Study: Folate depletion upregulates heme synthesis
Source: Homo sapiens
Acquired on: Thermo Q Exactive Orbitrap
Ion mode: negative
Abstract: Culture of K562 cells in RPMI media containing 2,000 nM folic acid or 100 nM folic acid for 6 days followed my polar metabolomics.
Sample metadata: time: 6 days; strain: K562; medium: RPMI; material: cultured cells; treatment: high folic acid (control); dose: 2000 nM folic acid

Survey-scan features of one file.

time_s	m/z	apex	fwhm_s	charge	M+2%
39	94.981	2.8e6	12	-	-
50	94.981	2.8e6	6	-	-
56	94.981	2.8e6	9	-	-
74	94.981	2.7e6	13	-	-
96	747.520	2.7e6	11	1	17
96	885.554	1.2e6	13	1	-
96	773.538	1.1e6	11	1	-
98	788.551	9.8e5	15	1	30
100	820.574	6.7e6	26	1	14
100	846.592	2.7e6	22	1	-
100	742.542	9.4e5	17	1	-
103	792.543	2.4e6	17	1	19
103	283.264	2.2e6	14	1	2
103	818.559	1.4e6	19	1	-
104	281.248	1.2e6	13	1	-
105	374.245	5.4e6	11	1	3
105	255.233	4.5e6	14	1	1
105	298.943	1.9e6	8	1	4
107	205.160	1.2e7	17	1	1
107	327.072	2.2e6	9	1	2
109	296.041	1.4e6	9	1	-
110	312.036	1.6e6	8	1	-
111	374.073	6.3e6	9	1	3
111	371.062	2.6e6	8	1	3
111	311.041	1.3e6	9	1	14
111	225.040	9.0e5	7	1	-
112	301.056	4.4e6	10	1	-
112	386.073	2.6e6	10	1	2
112	326.052	1.5e6	11	1	-
113	169.014	1.1e7	11	1	-
113	369.047	6.4e6	7	1	3
115	257.030	6.9e6	12	1	-
115	94.981	3.0e6	43	-	-
115	416.084	3.0e6	10	1	3
115	199.025	2.8e6	11	1	-
115	331.031	1.3e6	13	1	-
115	556.326	9.9e5	18	1	-
115	354.083	9.1e5	17	1	-
117	398.073	2.0e6	9	1	3
117	358.078	1.1e6	11	1	-
118	273.025	1.1e7	8	1	2
118	254.030	3.3e6	9	1	-
118	157.123	2.3e6	13	1	-
118	317.051	2.3e6	10	1	4
118	229.035	2.0e6	9	1	-
118	197.009	1.0e6	11	-	-
120	313.056	2.2e7	7	1	2
120	171.139	5.5e6	11	1	-
120	200.056	2.3e6	9	1	-
120	154.014	1.9e6	11	-	-
120	399.105	9.3e5	9	1	-
120	170.046	8.7e5	9	-	-
121	243.014	3.8e6	8	1	-
121	315.036	1.9e6	12	1	-
122	273.061	4.9e7	8	1	2
122	209.057	2.9e6	9	1	-
122	143.108	1.8e6	13	1	-
122	383.073	1.6e6	9	1	7
124	285.025	4.9e6	9	1	2
124	241.035	3.7e6	9	1	-
124	94.981	3.4e6	21	-	-
124	210.041	3.1e6	15	1	-
124	227.020	2.2e6	11	1	-
124	307.112	2.0e6	9	1	6
124	242.176	1.4e6	7	1	-
124	206.009	1.3e6	11	-	-
125	270.062	1.4e7	9	1	2
125	238.036	1.1e7	9	1	1
126	268.046	1.8e6	9	1	5
126	448.307	9.2e5	13	1	-
128	228.051	5.2e7	8	1	1
128	259.046	5.1e7	9	1	2
128	347.062	2.1e6	10	1	6
128	166.014	1.8e6	11	-	-
128	254.067	1.6e6	11	1	-
128	284.041	1.0e6	13	1	-
131	310.057	9.5e6	8	1	2
131	262.056	5.6e6	7	1	2
131	158.046	4.8e6	9	-	-
131	156.006	4.8e6	9	1	-
131	216.051	4.3e6	11	1	-
131	196.025	3.4e6	15	1	-
131	283.046	9.8e5	10	1	-
131	152.035	9.7e5	15	-	-
132	271.046	1.6e6	12	1	-
132	316.067	1.3e6	9	1	2
133	228.015	5.6e7	9	1	1
133	289.056	2.6e7	8	1	3
133	215.020	1.0e7	9	1	-
133	151.999	4.2e6	11	-	-
133	229.035	3.3e6	9	1	-
133	243.051	3.3e6	8	1	2
133	184.025	3.1e6	11	1	-
133	156.030	2.6e6	11	-	-
133	214.036	1.7e6	11	-	-
133	227.056	1.6e6	8	-	-
133	286.057	1.5e6	14	-	-
134	287.041	7.5e6	8	1	2
134	398.073	1.6e6	8	1	-
135	212.020	8.4e6	11	1	-
135	199.025	6.9e6	9	1	-
135	333.046	3.7e6	9	1	-
135	226.036	3.4e6	9	1	-
135	258.062	3.3e6	8	1	-
135	168.030	2.4e6	17	1	-
135	526.165	1.5e6	6	1	-
136	356.062	2.6e6	8	1	3
137	186.041	3.2e7	9	1	-
137	99.009	2.5e6	11	-	-
137	198.041	1.6e6	30	-	-
137	129.056	1.5e6	15	-	-
137	171.030	1.3e6	19	1	-
137	274.057	1.2e6	16	1	-
137	115.076	1.2e6	9	-	-
137	145.014	1.0e6	11	-	-
139	303.036	2.6e7	13	1	3
141	201.040	2.9e8	15	1	1
143	241.035	1.3e7	13	1	2
143	240.051	1.2e7	22	1	1
143	187.025	6.3e6	15	1	-
143	293.051	4.5e6	20	1	-
143	182.046	4.0e6	17	1	-
143	298.057	2.3e6	18	1	-
143	212.056	2.0e6	21	1	-
143	193.025	1.9e6	13	1	-
143	201.050	1.8e6	15	-	-
145	281.078	1.2e6	18	1	-
146	111.009	9.0e5	17	-	-
148	139.051	2.3e6	13	1	-
148	312.036	1.6e6	17	1	-
150	327.036	4.6e6	21	1	3
150	269.030	1.6e6	10	1	-
150	153.030	1.3e6	13	-	-
152	94.981	2.9e6	15	-	-
154	213.004	1.0e6	13	-	-
156	185.009	3.0e7	15	1	1
156	275.041	3.0e7	13	1	2
156	161.045	1.8e6	15	1	-
156	329.051	1.7e6	10	1	-
156	261.025	1.6e6	31	-	-
156	159.030	1.6e6	13	-	-
156	152.983	1.0e6	15	-	-
156	297.025	9.5e5	11	1	-
158	125.035	3.2e7	11	1	1
158	156.030	1.2e6	19	-	-
158	145.014	1.2e6	19	-	-
161	245.030	2.6e8	13	1	2
161	101.024	3.8e7	19	1	1
161	192.067	1.5e7	19	1	-
161	205.035	5.8e6	30	1	-
163	245.043	2.0e6	13	1	-
163	256.046	1.7e6	23	-	-
163	161.009	1.1e6	13	-	-
165	229.035	9.0e6	15	1	1
165	214.036	6.8e6	17	1	-
165	244.046	3.0e6	17	-	-
165	170.046	2.7e6	17	1	-
165	326.052	1.3e6	16	-	-
165	245.041	1.2e6	11	1	-
165	272.041	1.1e6	33	1	-
169	257.066	8.3e6	13	1	1
169	254.067	3.7e6	17	1	-
169	243.051	2.4e6	13	1	-
169	225.040	2.2e6	14	1	-
170	255.051	5.2e6	15	1	-
171	105.019	1.9e7	11	1	-
171	213.040	2.7e6	13	-	-
171	98.001	2.0e6	17	-	-
171	157.061	1.1e6	11	-	-
171	211.025	9.1e5	15	-	-
171	181.014	8.8e5	13	-	-
171	101.061	8.8e5	19	-	-
173	155.046	2.0e6	17	-	-
176	114.020	5.1e6	17	1	-
176	190.036	4.6e6	15	-	-
176	98.996	1.9e6	13	-	-
177	273.025	1.9e7	19	-	-
178	172.025	1.5e7	13	1	-
178	96.009	3.3e6	13	1	-
178	128.035	1.7e6	17	-	-
178	157.027	1.2e6	13	-	-
178	386.073	1.1e6	15	-	-
178	157.036	1.1e6	9	-	-
178	123.056	9.7e5	15	-	-
180	157.014	1.2e9	13	1	1
180	186.041	7.4e6	28	1	-
180	291.036	6.3e6	21	1	-
180	129.019	4.3e6	13	1	-
180	274.028	2.4e6	18	1	-
180	262.057	1.4e6	15	-	-
180	167.046	1.4e6	21	-	-
182	157.021	8.3e6	13	-	-
182	142.051	6.1e6	15	1	-
182	157.020	4.9e6	13	-	-
182	157.066	2.0e6	13	-	-
182	157.025	1.5e6	15	-	-
182	121.029	1.2e6	13	-	-
184	232.046	4.1e6	14	1	2
184	171.030	1.1e6	17	-	-
185	353.049	3.0e6	14	1	3
